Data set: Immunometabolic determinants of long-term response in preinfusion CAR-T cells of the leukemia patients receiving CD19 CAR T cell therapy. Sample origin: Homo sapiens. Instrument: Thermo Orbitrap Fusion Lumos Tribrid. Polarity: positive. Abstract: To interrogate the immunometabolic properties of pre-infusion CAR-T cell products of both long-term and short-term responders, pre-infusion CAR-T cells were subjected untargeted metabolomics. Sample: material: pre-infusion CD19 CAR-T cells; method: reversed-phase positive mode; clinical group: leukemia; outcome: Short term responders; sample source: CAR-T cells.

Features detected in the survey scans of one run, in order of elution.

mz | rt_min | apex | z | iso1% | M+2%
129.018 | 1.74 | 2.3e5 | - | - | -
205.981 | 1.74 | 2.0e5 | - | - | -
627.110 | 1.74 | 2.0e5 | - | - | -
223.992 | 1.74 | 2.0e5 | - | - | -
265.034 | 1.74 | 1.9e5 | - | - | -
469.012 | 1.74 | 1.6e5 | - | - | -
446.932 | 1.74 | 1.5e5 | - | - | -
131.031 | 1.75 | 9.2e5 | - | - | -
247.008 | 1.75 | 3.5e5 | - | - | -
281.012 | 1.75 | 2.9e5 | - | - | -
267.023 | 1.75 | 2.8e5 | - | - | -
439.051 | 1.75 | 1.6e5 | - | - | -
340.003 | 1.75 | 1.5e5 | - | - | -
295.976 | 1.76 | 7.8e5 | - | - | -
129.066 | 1.76 | 5.5e5 | - | - | -
453.040 | 1.76 | 1.6e5 | - | - | -
215.016 | 1.77 | 6.7e5 | - | - | -
428.037 | 1.77 | 4.3e5 | - | - | -
113.964 | 1.78 | 7.0e5 | - | - | -
270.242 | 1.78 | 1.8e5 | - | - | -
210.061 | 1.79 | 2.3e5 | - | - | -
137.132 | 1.80 | 1.1e6 | - | - | -
140.071 | 1.83 | 1.9e5 | - | - | -
113.034 | 1.84 | 8.9e5 | - | - | -
125.036 | 1.84 | 6.2e5 | - | - | -
116.966 | 1.84 | 5.4e5 | - | - | -
138.055 | 1.84 | 3.1e5 | - | - | -
386.047 | 1.84 | 2.7e5 | - | - | -
121.101 | 1.85 | 2.6e5 | - | - | -
204.123 | 1.86 | 2.6e5 | - | - | -
122.060 | 1.86 | 1.9e5 | - | - | -
125.986 | 1.87 | 3.7e5 | - | - | -
113.107 | 1.88 | 6.8e5 | - | - | -
150.058 | 1.89 | 4.1e5 | - | - | -
133.032 | 1.89 | 1.6e5 | - | - | -
137.132 | 1.90 | 1.0e6 | - | - | -
130.050 | 1.91 | 6.6e5 | - | - | -
135.945 | 1.92 | 8.3e5 | - | - | -
113.071 | 1.92 | 4.4e5 | - | - | -
202.088 | 1.92 | 1.6e5 | - | - | -
151.024 | 1.93 | 3.3e5 | - | - | -
349.055 | 1.93 | 2.0e5 | - | - | -
113.107 | 1.94 | 6.9e5 | - | - | -
181.086 | 1.94 | 1.5e5 | - | - | -
330.073 | 1.95 | 4.8e5 | - | - | -
135.945 | 1.96 | 9.7e5 | - | - | -
447.118 | 1.97 | 5.7e5 | - | - | -
193.122 | 1.97 | 2.0e5 | - | - | -
140.071 | 1.97 | 1.6e5 | - | - | -
137.132 | 1.98 | 1.1e6 | - | - | -
114.055 | 1.98 | 6.2e5 | - | - | -
135.945 | 2.01 | 8.8e5 | - | - | -
113.034 | 2.01 | 8.3e5 | - | - | -
137.132 | 2.02 | 1.2e6 | - | - | -
113.964 | 2.02 | 5.6e5 | - | - | -
159.028 | 2.02 | 4.6e5 | - | - | -
124.039 | 2.03 | 7.2e5 | - | - | -
123.117 | 2.03 | 3.3e5 | - | - | -
224.068 | 2.03 | 3.3e5 | - | - | -
538.164 | 2.03 | 1.6e5 | - | - | -
144.085 | 2.03 | 1.5e5 | - | - | -
138.066 | 2.04 | 1.9e5 | - | - | -
131.031 | 2.05 | 5.6e5 | - | - | -
132.037 | 2.05 | 5.3e5 | - | - | -
137.132 | 2.06 | 1.1e6 | - | - | -
118.943 | 2.06 | 7.6e5 | - | - | -
126.055 | 2.06 | 5.9e5 | - | - | -
113.034 | 2.07 | 8.2e5 | - | - | -
125.036 | 2.07 | 5.9e5 | - | - | -
133.043 | 2.07 | 2.2e5 | - | - | -
205.981 | 2.07 | 2.1e5 | - | - | -
216.033 | 2.07 | 1.7e5 | - | - | -
141.015 | 2.08 | 9.4e5 | 1 | 11 | -
447.030 | 2.08 | 7.5e5 | 1 | 23 | 15
437.028 | 2.08 | 3.5e5 | - | - | -
529.035 | 2.08 | 2.8e5 | - | - | -
179.049 | 2.09 | 1.1e6 | 1 | 12 | -
197.059 | 2.09 | 1.0e6 | 1 | 9 | -
131.031 | 2.09 | 9.0e5 | - | - | -
132.037 | 2.09 | 8.7e5 | - | - | -
417.070 | 2.09 | 8.7e5 | 1 | 12 | -
241.023 | 2.09 | 6.9e5 | - | - | -
402.033 | 2.09 | 6.0e5 | - | - | -
160.032 | 2.09 | 5.6e5 | - | - | -
151.054 | 2.09 | 5.1e5 | - | - | -
431.059 | 2.09 | 4.7e5 | - | - | -
140.009 | 2.09 | 4.7e5 | - | - | -
130.024 | 2.09 | 4.1e5 | - | - | -
281.012 | 2.09 | 3.3e5 | - | - | -
113.020 | 2.09 | 3.0e5 | - | - | -
292.005 | 2.09 | 2.5e5 | - | - | -
390.112 | 2.09 | 2.2e5 | - | - | -
223.992 | 2.09 | 2.0e5 | - | - | -
627.111 | 2.09 | 1.9e5 | - | - | -
112.014 | 2.09 | 1.8e5 | - | - | -
437.075 | 2.09 | 1.8e5 | - | - | -
415.080 | 2.09 | 1.6e5 | - | - | -
150.048 | 2.09 | 1.6e5 | - | - | -
446.023 | 2.10 | 1.3e6 | - | - | -
295.977 | 2.10 | 9.0e5 | - | - | -
415.094 | 2.10 | 5.2e5 | - | - | -
235.015 | 2.10 | 3.6e5 | - | - | -
141.055 | 2.10 | 3.3e5 | - | - | -
296.984 | 2.10 | 3.1e5 | - | - | -
129.018 | 2.10 | 3.0e5 | - | - | -
114.026 | 2.10 | 2.2e5 | - | - | -
265.034 | 2.10 | 2.2e5 | - | - | -
424.015 | 2.10 | 1.9e5 | - | - | -
453.041 | 2.10 | 1.6e5 | - | - | -
124.039 | 2.11 | 8.0e5 | - | - | -
215.016 | 2.11 | 6.3e5 | - | - | -
218.035 | 2.11 | 4.5e5 | - | - | -
267.023 | 2.11 | 2.9e5 | - | - | -
213.080 | 2.11 | 2.1e5 | - | - | -
210.061 | 2.12 | 2.4e5 | - | - | -
137.071 | 2.12 | 2.1e5 | - | - | -
202.088 | 2.12 | 1.6e5 | - | - | -
178.283 | 2.13 | 3.7e5 | - | - | -
242.202 | 2.13 | 2.1e5 | - | - | -
127.039 | 2.14 | 7.5e5 | - | - | -
127.075 | 2.14 | 3.3e5 | - | - | -
374.081 | 2.15 | 4.9e5 | - | - | -
137.132 | 2.18 | 1.1e6 | - | - | -
135.945 | 2.18 | 9.1e5 | - | - | -
113.107 | 2.18 | 6.4e5 | - | - | -
255.232 | 2.20 | 2.1e5 | - | - | -
129.055 | 2.20 | 1.8e5 | - | - | -
141.127 | 2.21 | 1.9e5 | - | - | -
202.088 | 2.21 | 1.8e5 | - | - | -
227.219 | 2.23 | 1.2e6 | - | - | -
137.132 | 2.23 | 1.2e6 | - | - | -
246.233 | 2.23 | 3.8e5 | - | - | -
135.945 | 2.24 | 9.2e5 | - | - | -
139.050 | 2.24 | 9.0e5 | - | - | -
116.966 | 2.24 | 6.9e5 | - | - | -
152.032 | 2.24 | 3.2e5 | - | - | -
113.107 | 2.25 | 5.9e5 | - | - | -
137.132 | 2.26 | 1.1e6 | - | - | -
113.964 | 2.26 | 6.0e5 | - | - | -
430.089 | 2.26 | 2.5e5 | - | - | -
140.034 | 2.26 | 2.3e5 | - | - | -
268.104 | 2.26 | 2.1e5 | - | - | -
357.048 | 2.26 | 1.9e5 | - | - | -
113.034 | 2.27 | 8.8e5 | - | - | -
174.076 | 2.27 | 1.7e5 | - | - | -
127.075 | 2.28 | 2.9e5 | - | - | -
355.044 | 2.28 | 1.5e5 | - | - | -
141.959 | 2.31 | 1.4e6 | - | - | -
519.139 | 2.31 | 9.5e5 | - | - | -
118.943 | 2.31 | 8.2e5 | - | - | -
153.127 | 2.32 | 1.2e6 | - | - | -
429.089 | 2.32 | 6.1e5 | - | - | -
473.441 | 2.32 | 2.0e5 | - | - | -
126.055 | 2.33 | 5.5e5 | - | - | -
145.068 | 2.33 | 5.2e5 | - | - | -
224.068 | 2.33 | 3.1e5 | - | - | -
135.945 | 2.35 | 1.1e6 | - | - | -
371.066 | 2.36 | 1.9e5 | - | - | -
140.070 | 2.36 | 1.6e5 | - | - | -
137.132 | 2.37 | 1.2e6 | - | - | -
127.050 | 2.37 | 3.6e5 | - | - | -
577.126 | 2.37 | 1.9e5 | - | - | -
108.044 | 2.37 | 1.8e5 | - | - | -
188.092 | 2.37 | 2.0e5 | - | - | -
355.096 | 2.39 | 1.5e5 | - | - | -
202.088 | 2.39 | 1.6e5 | - | - | -
118.943 | 2.40 | 8.7e5 | - | - | -
331.002 | 2.40 | 2.3e5 | - | - | -
137.132 | 2.41 | 1.2e6 | - | - | -
113.034 | 2.42 | 7.5e5 | - | - | -
125.036 | 2.42 | 5.9e5 | - | - | -
178.283 | 2.44 | 3.0e5 | - | - | -
152.032 | 2.44 | 2.0e5 | - | - | -
135.945 | 2.45 | 1.1e6 | - | - | -
224.068 | 2.46 | 2.5e5 | - | - | -
137.071 | 2.46 | 1.5e5 | - | - | -
113.034 | 2.48 | 9.6e5 | - | - | -
113.964 | 2.48 | 6.2e5 | - | - | -
135.945 | 2.49 | 1.1e6 | - | - | -
137.071 | 2.49 | 2.0e5 | - | - | -
118.943 | 2.51 | 9.4e5 | - | - | -
102.970 | 2.51 | 4.1e5 | - | - | -
114.055 | 2.52 | 6.3e5 | - | - | -
139.050 | 2.52 | 5.9e5 | - | - | -
129.066 | 2.52 | 5.6e5 | - | - | -
213.923 | 2.52 | 2.0e5 | - | - | -
355.044 | 2.52 | 1.6e5 | - | - | -
127.075 | 2.53 | 3.3e5 | - | - | -
133.101 | 2.53 | 1.7e5 | - | - | -
172.952 | 2.53 | 1.5e5 | - | - | -
137.132 | 2.54 | 1.1e6 | - | - | -
200.972 | 2.54 | 3.8e5 | - | - | -
116.966 | 2.55 | 8.4e5 | - | - | -
115.050 | 2.55 | 4.9e5 | - | - | -
462.147 | 2.55 | 3.0e5 | - | - | -
125.036 | 2.56 | 6.5e5 | - | - | -
113.096 | 2.56 | 2.2e5 | - | - | -
121.065 | 2.56 | 1.9e5 | - | - | -
202.088 | 2.56 | 1.6e5 | - | - | -
286.989 | 2.58 | 2.7e5 | - | - | -
135.945 | 2.59 | 1.1e6 | - | - | -
118.943 | 2.59 | 9.1e5 | - | - | -
184.969 | 2.59 | 1.9e5 | - | - | -
226.060 | 2.59 | 1.5e5 | - | - | -
226.043 | 2.60 | 4.0e5 | - | - | -
285.279 | 2.61 | 1.8e5 | - | - | -
257.247 | 2.61 | 1.7e5 | - | - | -
137.132 | 2.62 | 1.1e6 | - | - | -
130.050 | 2.63 | 7.0e5 | - | - | -
105.048 | 2.64 | 9.7e5 | - | - | -
113.034 | 2.67 | 8.3e5 | - | - | -
124.039 | 2.67 | 7.2e5 | - | - | -
129.066 | 2.67 | 5.9e5 | - | - | -
114.055 | 2.67 | 5.7e5 | - | - | -
181.026 | 2.67 | 5.7e5 | - | - | -
207.011 | 2.67 | 4.2e5 | - | - | -
222.984 | 2.68 | 9.1e5 | 1 | 13 | -
125.036 | 2.68 | 5.9e5 | - | - | -
202.033 | 2.68 | 2.6e5 | - | - | -
395.999 | 2.68 | 2.4e5 | - | - | -
129.055 | 2.68 | 2.3e5 | - | - | -
184.028 | 2.68 | 2.0e5 | - | - | -
218.005 | 2.68 | 1.5e5 | - | - | -
316.033 | 2.69 | 6.8e5 | - | - | -
221.976 | 2.69 | 3.6e5 | - | - | -
381.035 | 2.69 | 3.2e5 | - | - | -
211.992 | 2.69 | 2.9e5 | - | - | -
367.046 | 2.69 | 1.7e5 | - | - | -
333.999 | 2.69 | 1.6e5 | - | - | -
289.075 | 2.70 | 6.5e5 | - | - | -
420.074 | 2.70 | 6.4e5 | 1 | 22 | -
126.055 | 2.70 | 6.2e5 | - | - | -
267.080 | 2.70 | 5.7e5 | - | - | -
185.034 | 2.70 | 4.7e5 | - | - | -
258.983 | 2.70 | 1.6e5 | - | - | -
341.018 | 2.70 | 1.5e5 | - | - | -
311.057 | 2.70 | 1.5e5 | - | - | -
145.041 | 2.71 | 6.0e5 | - | - | -
282.051 | 2.71 | 5.8e5 | - | - | -
287.079 | 2.71 | 3.7e5 | - | - | -
344.028 | 2.71 | 1.5e5 | - | - | -
103.036 | 2.72 | 7.9e5 | - | - | -
307.038 | 2.72 | 7.4e5 | 1 | 13 | -
201.991 | 2.72 | 5.8e5 | - | - | -
405.109 | 2.72 | 4.8e5 | - | - | -
239.987 | 2.72 | 4.1e5 | - | - | -
191.034 | 2.72 | 3.5e5 | - | - | -
183.038 | 2.72 | 3.5e5 | - | - | -
305.041 | 2.72 | 1.7e5 | - | - | -
299.030 | 2.73 | 1.0e6 | - | - | -
167.023 | 2.73 | 6.8e5 | - | - | -
202.997 | 2.73 | 6.5e5 | - | - | -
202.001 | 2.73 | 3.8e5 | - | - | -
178.283 | 2.73 | 3.0e5 | - | - | -
305.090 | 2.73 | 2.2e5 | - | - | -
298.023 | 2.73 | 1.5e5 | - | - | -
123.044 | 2.74 | 4.1e5 | - | - | -
197.027 | 2.74 | 2.0e5 | - | - | -
194.989 | 2.74 | 1.9e5 | - | - | -
235.992 | 2.74 | 1.6e5 | - | - | -
179.017 | 2.75 | 7.3e5 | - | - | -
235.169 | 2.75 | 3.8e5 | - | - | -
211.033 | 2.75 | 3.1e5 | - | - | -
147.044 | 2.75 | 2.0e5 | - | - | -
130.050 | 2.76 | 7.3e5 | - | - | -
165.055 | 2.76 | 6.2e5 | 1 | 16 | -
136.076 | 2.76 | 6.2e5 | - | - | -
274.955 | 2.76 | 2.1e5 | - | - | -
119.049 | 2.76 | 1.5e5 | - | - | -
127.039 | 2.77 | 7.1e5 | - | - | -
129.127 | 2.77 | 2.6e5 | - | - | -
145.061 | 2.77 | 2.1e5 | - | - | -
140.071 | 2.77 | 2.1e5 | - | - | -
355.044 | 2.77 | 1.5e5 | - | - | -
125.036 | 2.78 | 6.1e5 | - | - | -
137.079 | 2.78 | 2.0e5 | - | - | -
178.285 | 2.79 | 2.9e5 | - | - | -
376.096 | 2.79 | 1.9e5 | - | - | -
137.132 | 2.80 | 1.1e6 | - | - | -
116.966 | 2.80 | 6.6e5 | - | - | -
371.129 | 2.80 | 5.8e5 | - | - | -
355.096 | 2.80 | 1.8e5 | - | - | -
202.089 | 2.80 | 1.6e5 | - | - | -
371.124 | 2.81 | 4.2e5 | - | - | -
593.158 | 2.83 | 2.8e5 | - | - | -
113.034 | 2.85 | 8.8e5 | - | - | -
126.055 | 2.85 | 6.5e5 | - | - | -
118.943 | 2.87 | 9.6e5 | - | - | -
130.050 | 2.87 | 7.8e5 | - | - | -
113.964 | 2.87 | 6.3e5 | - | - | -
182.962 | 2.87 | 1.6e5 | - | - | -
136.953 | 2.88 | 4.2e5 | - | - | -
113.107 | 2.89 | 6.8e5 | - | - | -
136.022 | 2.89 | 1.7e5 | - | - | -
138.066 | 2.89 | 1.5e5 | - | - | -
114.055 | 2.90 | 5.8e5 | - | - | -
228.022 | 2.90 | 1.7e5 | - | - | -
128.034 | 2.90 | 1.5e5 | - | - | -
269.978 | 2.92 | 2.1e5 | - | - | -
137.132 | 2.93 | 1.2e6 | - | - | -
112.039 | 2.93 | 2.9e5 | - | - | -
165.066 | 2.94 | 2.1e5 | - | - | -
391.110 | 2.94 | 1.5e5 | - | - | -
143.959 | 2.95 | 1.5e5 | - | - | -
504.108 | 2.96 | 1.9e5 | - | - | -
224.068 | 2.98 | 3.3e5 | - | - | -
116.966 | 2.99 | 8.1e5 | - | - | -
137.132 | 3.00 | 1.2e6 | - | - | -
118.943 | 3.00 | 9.7e5 | - | - | -
178.282 | 3.00 | 2.3e5 | - | - | -
202.088 | 3.00 | 1.8e5 | - | - | -
228.223 | 3.00 | 1.7e5 | - | - | -
247.226 | 3.00 | 1.6e5 | - | - | -
125.036 | 3.01 | 6.3e5 | - | - | -
115.050 | 3.01 | 4.5e5 | - | - | -
135.945 | 3.02 | 1.1e6 | - | - | -
113.107 | 3.02 | 6.6e5 | - | - | -
146.938 | 3.02 | 1.5e5 | - | - | -
132.102 | 3.03 | 6.6e5 | - | - | -
140.070 | 3.03 | 1.6e5 | - | - | -
322.077 | 3.04 | 2.2e5 | - | - | -
123.117 | 3.05 | 3.1e5 | - | - | -
124.039 | 3.06 | 7.0e5 | - | - | -
113.107 | 3.07 | 6.6e5 | - | - | -
115.087 | 3.07 | 5.1e5 | - | - | -
178.284 | 3.07 | 3.1e5 | - | - | -
227.201 | 3.07 | 1.6e5 | - | - | -
613.159 | 3.08 | 2.9e5 | - | - | -
308.082 | 3.08 | 1.6e5 | - | - | -
473.442 | 3.09 | 2.0e5 | - | - | -
140.070 | 3.09 | 1.7e5 | - | - | -
113.107 | 3.10 | 6.3e5 | - | - | -
137.132 | 3.11 | 1.2e6 | - | - | -
113.034 | 3.12 | 8.3e5 | - | - | -
178.286 | 3.15 | 3.1e5 | - | - | -
227.040 | 3.15 | 2.8e5 | - | - | -
188.081 | 3.19 | 3.8e5 | - | - | -
159.065 | 3.19 | 2.1e5 | - | - | -
355.044 | 3.19 | 1.7e5 | - | - | -
130.050 | 3.20 | 7.1e5 | - | - | -
202.088 | 3.20 | 1.7e5 | - | - | -
145.134 | 3.21 | 3.0e5 | - | - | -
413.123 | 3.21 | 2.8e5 | - | - | -
242.011 | 3.21 | 1.7e5 | - | - | -
287.008 | 3.22 | 3.8e5 | - | - | -
226.048 | 3.22 | 2.4e5 | - | - | -
232.056 | 3.22 | 2.4e5 | - | - | -
189.089 | 3.22 | 1.9e5 | - | - | -
419.093 | 3.22 | 1.6e5 | - | - | -
505.106 | 3.22 | 1.5e5 | - | - | -
124.076 | 3.23 | 8.3e5 | - | - | -
110.060 | 3.23 | 5.3e5 | - | - | -
128.071 | 3.23 | 3.7e5 | - | - | -
244.049 | 3.23 | 2.3e5 | - | - | -
258.055 | 3.23 | 2.0e5 | - | - | -
411.085 | 3.23 | 1.7e5 | - | - | -
179.070 | 3.23 | 1.6e5 | - | - | -
135.945 | 3.24 | 1.0e6 | - | - | -
116.966 | 3.24 | 8.2e5 | - | - | -
419.140 | 3.24 | 2.6e5 | - | - | -
600.207 | 3.24 | 1.5e5 | - | - | -
142.086 | 3.25 | 3.2e5 | - | - | -
125.036 | 3.26 | 5.8e5 | - | - | -
123.117 | 3.26 | 3.2e5 | - | - | -
107.085 | 3.26 | 2.8e5 | - | - | -
355.096 | 3.26 | 1.7e5 | - | - | -
268.978 | 3.27 | 8.9e5 | - | - | -
178.286 | 3.28 | 3.1e5 | - | - | -
155.045 | 3.28 | 1.5e5 | - | - | -
285.027 | 3.29 | 1.8e5 | - | - | -
125.002 | 3.31 | 1.5e5 | - | - | -
132.102 | 3.32 | 7.1e5 | - | - | -
124.039 | 3.32 | 7.1e5 | - | - | -
225.067 | 3.32 | 2.2e5 | - | - | -
202.090 | 3.32 | 1.6e5 | - | - | -
358.068 | 3.34 | 1.0e6 | - | - | -
118.943 | 3.35 | 9.2e5 | - | - | -
113.034 | 3.35 | 8.3e5 | - | - | -
144.066 | 3.36 | 4.3e5 | - | - | -
111.117 | 3.36 | 2.0e5 | - | - | -
137.132 | 3.37 | 1.2e6 | - | - | -
115.112 | 3.37 | 2.3e5 | - | - | -
266.998 | 3.37 | 2.0e5 | - | - | -
134.987 | 3.39 | 3.0e5 | - | - | -
117.055 | 3.39 | 2.2e5 | - | - | -
106.992 | 3.40 | 2.5e5 | - | - | -
113.034 | 3.41 | 8.4e5 | - | - | -
521.137 | 3.41 | 3.5e5 | - | - | -
221.084 | 3.41 | 2.0e5 | - | - | -
202.088 | 3.41 | 1.7e5 | - | - | -
137.132 | 3.42 | 1.2e6 | - | - | -
113.107 | 3.42 | 6.1e5 | - | - | -
207.032 | 3.42 | 2.5e5 | - | - | -
341.052 | 3.43 | 2.0e5 | - | - | -
202.088 | 3.44 | 1.7e5 | - | - | -
124.039 | 3.45 | 6.9e5 | - | - | -
375.095 | 3.46 | 9.0e5 | - | - | -
139.050 | 3.46 | 4.2e5 | - | - | -
178.284 | 3.46 | 3.7e5 | - | - | -
371.066 | 3.46 | 2.0e5 | - | - | -
